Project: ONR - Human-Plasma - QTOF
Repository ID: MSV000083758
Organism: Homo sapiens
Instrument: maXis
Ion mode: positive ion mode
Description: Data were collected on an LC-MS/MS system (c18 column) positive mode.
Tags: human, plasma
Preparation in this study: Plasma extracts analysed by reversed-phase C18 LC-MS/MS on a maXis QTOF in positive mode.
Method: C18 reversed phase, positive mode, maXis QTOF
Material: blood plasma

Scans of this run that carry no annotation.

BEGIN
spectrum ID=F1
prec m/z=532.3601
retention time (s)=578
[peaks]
184.8890 = 91
300.8174 = 49
529.4213 = 79
532.3591 = 999
END

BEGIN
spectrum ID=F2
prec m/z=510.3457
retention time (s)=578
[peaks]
80.9472 = 56
184.8906 = 43
185.8880 = 30
242.8496 = 41
256.2628 = 41
283.2696 = 41
300.8061 = 32
302.8092 = 31
510.3470 = 999
END

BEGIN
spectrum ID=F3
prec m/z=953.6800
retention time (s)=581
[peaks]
953.6771 = 999
END

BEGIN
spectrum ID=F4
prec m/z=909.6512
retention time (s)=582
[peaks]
909.6536 = 999
END

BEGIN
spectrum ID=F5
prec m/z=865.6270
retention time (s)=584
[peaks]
184.8860 = 17
865.6266 = 999
END

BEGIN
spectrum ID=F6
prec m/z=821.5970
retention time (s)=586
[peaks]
208.8898 = 22
284.8196 = 28
377.2390 = 23
446.7147 = 28
819.5476 = 22
821.5986 = 999
END

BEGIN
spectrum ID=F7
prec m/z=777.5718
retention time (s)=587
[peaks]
413.2567 = 12
777.5710 = 999
END

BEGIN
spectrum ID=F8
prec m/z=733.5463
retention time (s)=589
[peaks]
175.0382 = 15
284.8190 = 28
342.7752 = 23
733.5438 = 999
END

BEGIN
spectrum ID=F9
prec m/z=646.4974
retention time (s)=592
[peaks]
80.9477 = 54
123.0406 = 45
158.9645 = 62
184.8887 = 75
242.8516 = 48
284.8132 = 56
646.4960 = 999
END

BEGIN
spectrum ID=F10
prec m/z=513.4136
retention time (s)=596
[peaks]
80.9488 = 23
137.0967 = 30
184.8871 = 45
242.8497 = 50
511.3011 = 31
513.4131 = 999
END

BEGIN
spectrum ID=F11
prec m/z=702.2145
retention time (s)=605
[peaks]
149.0473 = 93
167.0553 = 69
223.0629 = 470
224.0670 = 138
225.0449 = 162
267.0000 = 151
281.0493 = 179
282.0464 = 72
283.0498 = 63
285.0099 = 376
286.0073 = 86
287.0052 = 85
297.0846 = 110
299.0634 = 416
300.0638 = 65
341.0169 = 265
343.0270 = 55
355.0701 = 999
356.0725 = 386
357.0684 = 195
359.0285 = 601
360.0302 = 65
361.0259 = 77
371.1020 = 154
372.1017 = 84
429.0946 = 193
430.0863 = 89
446.1250 = 50
END

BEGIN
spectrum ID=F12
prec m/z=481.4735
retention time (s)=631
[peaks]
80.9474 = 64
82.9448 = 59
121.0990 = 42
123.0425 = 40
123.1183 = 36
184.8874 = 51
225.2325 = 171
226.2167 = 999
227.2185 = 159
243.2449 = 152
254.2487 = 34
281.2966 = 147
282.2803 = 903
283.2852 = 184
299.3029 = 79
479.2267 = 41
481.4681 = 44
END

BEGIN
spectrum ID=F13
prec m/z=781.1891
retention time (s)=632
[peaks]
149.0432 = 12
223.0651 = 27
224.0664 = 16
225.0461 = 18
281.0509 = 22
283.0533 = 10
284.8196 = 10
285.0054 = 13
287.0080 = 20
299.0616 = 34
300.0652 = 13
301.0606 = 27
302.0724 = 11
355.0706 = 66
356.0719 = 58
357.0712 = 57
358.0663 = 32
359.0258 = 17
359.0679 = 15
360.0263 = 10
361.0244 = 23
371.1059 = 31
372.1004 = 16
373.0952 = 12
429.0808 = 14
430.0916 = 22
431.0858 = 17
781.1885 = 999
END

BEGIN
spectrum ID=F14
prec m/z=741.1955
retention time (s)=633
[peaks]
73.0468 = 74
147.0661 = 95
149.0450 = 400
150.0439 = 65
167.0554 = 225
207.0329 = 116
221.0830 = 185
222.0880 = 71
225.0439 = 184
226.0431 = 74
239.0961 = 254
281.0522 = 652
282.0528 = 130
285.0116 = 100
299.0622 = 999
300.0630 = 291
301.0615 = 116
341.0184 = 232
342.0192 = 116
344.9774 = 144
355.0704 = 262
359.0295 = 524
360.0289 = 152
361.0291 = 119
415.0370 = 324
416.0357 = 88
429.0887 = 138
430.0880 = 66
END

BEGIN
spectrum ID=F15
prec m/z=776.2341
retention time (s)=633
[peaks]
149.0450 = 103
167.0560 = 86
223.0634 = 256
224.0648 = 58
225.0430 = 76
267.0012 = 91
281.0512 = 236
285.0107 = 297
287.0084 = 47
297.0833 = 111
299.0623 = 337
300.0652 = 119
341.0187 = 129
342.0177 = 54
355.0706 = 999
356.0695 = 364
357.0703 = 168
359.0288 = 321
360.0314 = 87
361.0257 = 79
371.1029 = 331
372.1009 = 119
373.0965 = 79
415.0435 = 91
429.0894 = 266
430.0907 = 129
431.0895 = 66
445.1206 = 101
END

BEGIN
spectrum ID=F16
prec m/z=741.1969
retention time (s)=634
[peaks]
73.0473 = 86
147.0660 = 199
149.0450 = 471
150.0469 = 133
167.0554 = 312
207.0332 = 111
221.0832 = 202
222.0863 = 77
225.0412 = 214
239.0937 = 316
240.0970 = 85
281.0537 = 406
282.0492 = 199
299.0634 = 999
300.0638 = 358
301.0617 = 248
326.9601 = 93
341.0167 = 249
342.0184 = 122
344.9734 = 175
355.0698 = 226
357.0660 = 115
359.0294 = 495
415.0345 = 330
416.0370 = 148
417.0365 = 125
429.0912 = 125
504.1107 = 84
END

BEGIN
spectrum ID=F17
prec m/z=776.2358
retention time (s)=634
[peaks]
149.0449 = 119
167.0557 = 58
223.0643 = 318
224.0650 = 104
225.0452 = 140
266.9992 = 59
281.0531 = 287
282.0515 = 71
285.0081 = 203
297.0869 = 97
299.0613 = 474
300.0634 = 187
301.0650 = 79
341.0190 = 218
342.0187 = 160
355.0699 = 999
356.0724 = 320
357.0681 = 123
359.0270 = 337
360.0341 = 128
361.0278 = 117
371.1020 = 364
372.0974 = 171
373.0864 = 128
429.0892 = 260
430.0913 = 123
445.1228 = 88
505.1194 = 58
END

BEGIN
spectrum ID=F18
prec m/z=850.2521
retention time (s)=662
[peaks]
73.0469 = 59
149.0477 = 58
223.0638 = 291
224.0618 = 49
225.0412 = 75
239.0934 = 49
266.9977 = 61
281.0515 = 125
285.0076 = 133
297.0832 = 73
299.0619 = 246
300.0649 = 102
341.0174 = 97
342.0189 = 61
355.0686 = 999
356.0722 = 278
357.0683 = 202
359.0297 = 302
360.0298 = 65
361.0300 = 65
371.1029 = 325
372.1018 = 103
415.0376 = 50
429.0892 = 250
430.0898 = 63
431.0906 = 57
445.1201 = 99
447.1225 = 64
END

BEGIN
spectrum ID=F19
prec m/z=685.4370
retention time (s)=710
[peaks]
137.0543 = 48
179.0656 = 52
195.0978 = 58
208.8902 = 52
279.1229 = 54
313.1331 = 56
323.1475 = 46
397.1829 = 59
449.2191 = 47
683.4465 = 126
683.5878 = 60
685.4395 = 999
END

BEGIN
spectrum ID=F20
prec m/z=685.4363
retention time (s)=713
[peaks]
683.4279 = 6
685.4364 = 999
END

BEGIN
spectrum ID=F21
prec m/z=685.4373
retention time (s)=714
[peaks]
685.4373 = 999
END

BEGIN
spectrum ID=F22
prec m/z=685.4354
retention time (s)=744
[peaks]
181.0796 = 46
197.0773 = 41
209.0812 = 39
216.9275 = 63
226.9477 = 72
237.1080 = 42
255.0601 = 44
325.1628 = 34
627.5799 = 35
683.0678 = 33
683.3652 = 33
683.4178 = 38
685.4354 = 999
END

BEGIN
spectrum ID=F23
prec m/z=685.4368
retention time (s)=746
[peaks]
107.9657 = 35
123.0414 = 61
132.9876 = 39
173.0584 = 34
179.0656 = 36
193.0807 = 35
197.0831 = 41
209.0779 = 47
226.9511 = 88
235.1272 = 35
237.1107 = 40
267.1222 = 49
295.1558 = 34
367.1328 = 33
401.2011 = 34
683.4339 = 88
683.6380 = 31
685.4362 = 999
END

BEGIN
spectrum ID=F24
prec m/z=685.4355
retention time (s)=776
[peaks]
90.9747 = 77
123.0415 = 75
151.0729 = 46
158.9637 = 110
181.0822 = 44
197.0761 = 53
211.0964 = 50
216.9220 = 85
226.9500 = 64
243.9435 = 48
267.1153 = 53
311.1411 = 45
329.1638 = 58
353.1684 = 46
683.3644 = 55
683.4371 = 79
685.4361 = 999
END

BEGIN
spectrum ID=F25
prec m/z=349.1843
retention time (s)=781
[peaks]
221.1150 = 55
289.0997 = 59
347.1666 = 219
347.2147 = 88
349.1845 = 999
END

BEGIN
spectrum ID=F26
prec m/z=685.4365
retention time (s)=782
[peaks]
107.9651 = 98
147.0025 = 92
158.9661 = 82
162.9972 = 59
177.0903 = 55
195.0997 = 54
210.0797 = 61
255.1174 = 95
326.1641 = 58
337.1742 = 51
349.1968 = 52
357.1985 = 53
683.4457 = 169
685.4365 = 999
END

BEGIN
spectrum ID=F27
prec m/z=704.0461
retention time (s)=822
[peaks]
602.0071 = 42
644.0099 = 999
645.0100 = 198
646.0168 = 69
END

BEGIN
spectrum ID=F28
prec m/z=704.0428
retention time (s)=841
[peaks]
602.0218 = 74
644.0131 = 999
645.0168 = 159
685.9591 = 46
END
